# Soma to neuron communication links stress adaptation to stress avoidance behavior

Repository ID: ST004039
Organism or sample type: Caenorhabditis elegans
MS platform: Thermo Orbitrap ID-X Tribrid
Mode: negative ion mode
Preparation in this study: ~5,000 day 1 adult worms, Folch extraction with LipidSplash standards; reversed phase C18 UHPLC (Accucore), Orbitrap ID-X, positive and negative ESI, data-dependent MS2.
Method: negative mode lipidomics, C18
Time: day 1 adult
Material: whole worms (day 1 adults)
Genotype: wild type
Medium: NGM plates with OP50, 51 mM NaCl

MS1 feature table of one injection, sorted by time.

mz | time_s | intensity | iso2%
525.3792 | 490 | 4.7e4 | -
763.5595 | 492 | 1.0e5 | -
894.5465 | 492 | 6.6e4 | -
314.0096 | 493 | 7.7e4 | -
545.2599 | 493 | 5.7e4 | -
777.4700 | 495 | 4.8e5 | -
869.5168 | 495 | 4.8e5 | 16
277.1291 | 495 | 9.6e4 | -
289.0927 | 495 | 7.3e4 | -
395.1917 | 495 | 5.4e4 | -
841.5681 | 496 | 1.2e5 | -
920.5621 | 496 | 1.2e5 | -
447.1867 | 496 | 6.0e4 | -
281.1029 | 496 | 4.9e4 | -
382.3322 | 498 | 3.2e5 | -
722.4753 | 498 | 1.8e5 | -
821.5886 | 498 | 1.7e5 | -
932.5618 | 498 | 1.4e5 | -
415.1604 | 498 | 5.2e4 | -
895.5313 | 498 | 5.0e4 | -
297.0975 | 498 | 4.9e4 | -
710.4756 | 499 | 1.1e5 | -
882.5466 | 499 | 6.2e4 | -
758.4967 | 499 | 5.9e4 | -
577.3225 | 499 | 5.6e4 | -
479.2492 | 499 | 4.6e4 | -
759.5981 | 501 | 3.8e5 | -
778.5015 | 501 | 1.3e5 | -
365.2671 | 501 | 5.8e4 | -
565.2860 | 501 | 4.7e4 | -
759.4961 | 502 | 2.7e5 | -
814.5403 | 502 | 5.5e4 | -
471.3323 | 502 | 4.5e4 | -
781.5020 | 504 | 7.7e4 | -
485.3114 | 504 | 4.7e4 | -
557.2960 | 504 | 4.6e4 | -
707.4648 | 505 | 4.5e5 | -
970.5772 | 505 | 2.3e5 | -
876.5745 | 505 | 2.1e5 | -
695.4646 | 505 | 1.6e5 | -
691.4573 | 505 | 8.5e4 | -
891.5497 | 505 | 6.0e4 | -
577.2324 | 507 | 3.0e5 | -
637.2535 | 507 | 1.8e5 | -
397.1863 | 507 | 9.9e4 | -
888.6322 | 507 | 7.8e4 | -
416.2366 | 507 | 5.4e4 | -
605.3173 | 507 | 4.5e4 | -
684.4599 | 508 | 4.3e5 | -
874.5588 | 508 | 1.5e5 | -
738.5070 | 508 | 7.0e4 | -
297.0469 | 508 | 6.9e4 | -
792.5174 | 508 | 4.9e4 | -
497.3843 | 508 | 4.8e4 | -
762.5279 | 510 | 3.5e5 | -
313.0782 | 510 | 1.6e5 | -
337.3110 | 510 | 6.2e4 | -
888.5280 | 510 | 6.2e4 | -
399.3111 | 510 | 4.8e4 | -
457.2802 | 511 | 9.2e4 | -
367.2485 | 511 | 7.1e4 | -
603.3380 | 511 | 4.6e4 | -
469.3894 | 511 | 4.5e4 | -
477.3064 | 513 | 5.3e4 | -
367.3576 | 514 | 9.3e4 | -
883.5310 | 514 | 6.6e4 | -
795.5170 | 514 | 6.6e4 | -
295.1549 | 514 | 4.5e4 | -
786.5070 | 516 | 1.3e5 | -
303.1810 | 516 | 1.3e5 | -
770.4965 | 516 | 7.6e4 | -
648.4449 | 516 | 6.6e4 | -
758.4961 | 516 | 4.9e4 | -
672.4593 | 517 | 1.4e5 | -
301.0927 | 517 | 4.7e4 | -
559.2756 | 517 | 4.6e4 | -
839.4398 | 519 | 1.5e5 | -
796.5126 | 519 | 1.3e5 | -
257.2395 | 519 | 5.5e4 | -
684.4597 | 521 | 1.5e5 | -
543.2805 | 521 | 5.1e4 | -
395.1917 | 521 | 4.6e4 | -
721.4802 | 522 | 2.7e5 | -
671.4649 | 522 | 1.3e5 | -
427.2696 | 522 | 6.6e4 | -
258.1061 | 522 | 5.5e4 | -
302.1690 | 522 | 5.0e4 | -
429.2125 | 524 | 1.5e5 | -
920.5617 | 524 | 1.4e5 | -
353.1601 | 525 | 6.6e4 | -
453.3580 | 525 | 5.2e4 | -
389.2539 | 525 | 4.8e4 | -
474.2421 | 527 | 5.4e4 | -
577.2325 | 528 | 2.9e5 | 21
637.2536 | 528 | 2.9e5 | -
719.4861 | 528 | 2.1e5 | -
457.2438 | 528 | 1.2e5 | -
485.2751 | 528 | 6.0e4 | -
469.2438 | 528 | 5.1e4 | -
457.3166 | 528 | 4.5e4 | -
759.4960 | 530 | 2.3e5 | -
707.4862 | 530 | 9.4e4 | -
836.5433 | 531 | 2.1e5 | -
765.4697 | 531 | 1.1e5 | -
479.3737 | 531 | 1.0e5 | -
634.4445 | 531 | 8.9e4 | -
256.1996 | 531 | 8.6e4 | -
776.5223 | 533 | 2.1e5 | -
764.5226 | 533 | 1.5e5 | -
850.6129 | 533 | 1.2e5 | -
745.5015 | 533 | 1.1e5 | -
469.3894 | 533 | 7.7e4 | -
485.3115 | 533 | 6.2e4 | -
478.2370 | 533 | 5.6e4 | -
520.2839 | 533 | 4.5e4 | -
747.5650 | 534 | 4.7e5 | -
473.3843 | 534 | 2.6e5 | -
932.5618 | 534 | 2.1e5 | 22
822.5276 | 534 | 1.2e5 | -
760.5484 | 534 | 7.4e4 | -
483.3322 | 534 | 5.5e4 | -
261.1704 | 534 | 4.9e4 | -
467.3373 | 534 | 4.5e4 | -
483.3685 | 536 | 5.3e4 | -
476.2578 | 536 | 4.8e4 | -
722.4788 | 537 | 3.9e5 | -
750.5277 | 537 | 3.1e5 | -
726.5069 | 537 | 1.2e5 | -
870.5462 | 539 | 1.1e5 | -
683.4647 | 539 | 5.2e4 | -
270.2518 | 539 | 4.8e4 | -
671.4651 | 540 | 1.1e5 | -
862.5588 | 540 | 7.8e4 | -
507.2442 | 540 | 5.9e4 | -
365.2671 | 540 | 5.8e4 | -
349.1862 | 540 | 4.7e4 | -
709.4804 | 542 | 2.8e5 | -
784.5120 | 542 | 1.2e5 | -
779.4857 | 542 | 8.6e4 | -
794.4966 | 542 | 6.9e4 | -
397.2954 | 542 | 5.8e4 | -
868.5089 | 542 | 5.1e4 | -
808.5125 | 543 | 3.0e5 | -
746.4967 | 543 | 1.5e5 | -
257.2120 | 543 | 5.5e4 | -
853.5781 | 545 | 4.4e5 | -
914.5901 | 545 | 5.6e4 | -
812.5433 | 545 | 5.4e4 | -
834.5280 | 545 | 5.3e4 | -
429.3216 | 545 | 4.6e4 | -
807.5168 | 546 | 9.9e4 | -
920.5620 | 546 | 9.1e4 | -
765.5257 | 546 | 8.4e4 | -
795.4997 | 546 | 4.7e4 | -
507.2806 | 546 | 4.6e4 | -
908.5618 | 548 | 1.3e5 | -
829.5682 | 548 | 1.1e5 | -
543.4990 | 548 | 8.9e4 | -
274.1011 | 548 | 5.2e4 | -
483.3686 | 548 | 4.8e4 | -
314.0097 | 549 | 6.6e4 | -
441.2125 | 549 | 6.5e4 | -
790.5371 | 551 | 4.1e5 | -
896.5619 | 551 | 1.3e5 | -
487.2179 | 551 | 7.7e4 | -
573.3276 | 551 | 5.9e4 | -
253.1807 | 551 | 5.4e4 | -
311.1134 | 552 | 5.6e4 | -
705.4730 | 554 | 2.3e5 | -
752.5224 | 554 | 1.6e5 | -
411.3837 | 554 | 1.3e5 | -
485.3114 | 554 | 4.6e4 | -
965.5358 | 555 | 1.3e5 | -
772.5125 | 555 | 1.2e5 | -
768.5172 | 555 | 9.2e4 | -
371.1342 | 555 | 6.2e4 | -
305.1240 | 555 | 4.6e4 | -
360.1740 | 557 | 7.3e4 | -
632.5103 | 559 | 1.7e5 | -
407.3138 | 559 | 1.3e5 | -
529.4288 | 559 | 7.8e4 | -
637.2539 | 559 | 7.1e4 | -
425.3630 | 559 | 5.6e4 | -
257.2119 | 559 | 5.2e4 | -
302.1324 | 559 | 4.8e4 | -
615.5200 | 560 | 2.0e5 | -
972.5926 | 560 | 9.7e4 | -
771.5168 | 560 | 9.6e4 | -
714.5068 | 560 | 8.9e4 | -
339.1808 | 560 | 8.0e4 | -
645.4968 | 560 | 7.9e4 | -
517.2286 | 560 | 5.6e4 | -
331.2124 | 560 | 5.3e4 | -
513.2700 | 560 | 5.3e4 | -
416.0214 | 560 | 5.1e4 | -
589.2861 | 560 | 5.0e4 | -
503.2129 | 560 | 4.8e4 | -
399.2383 | 562 | 1.2e5 | -
643.5148 | 563 | 4.3e5 | -
822.5283 | 563 | 5.0e4 | -
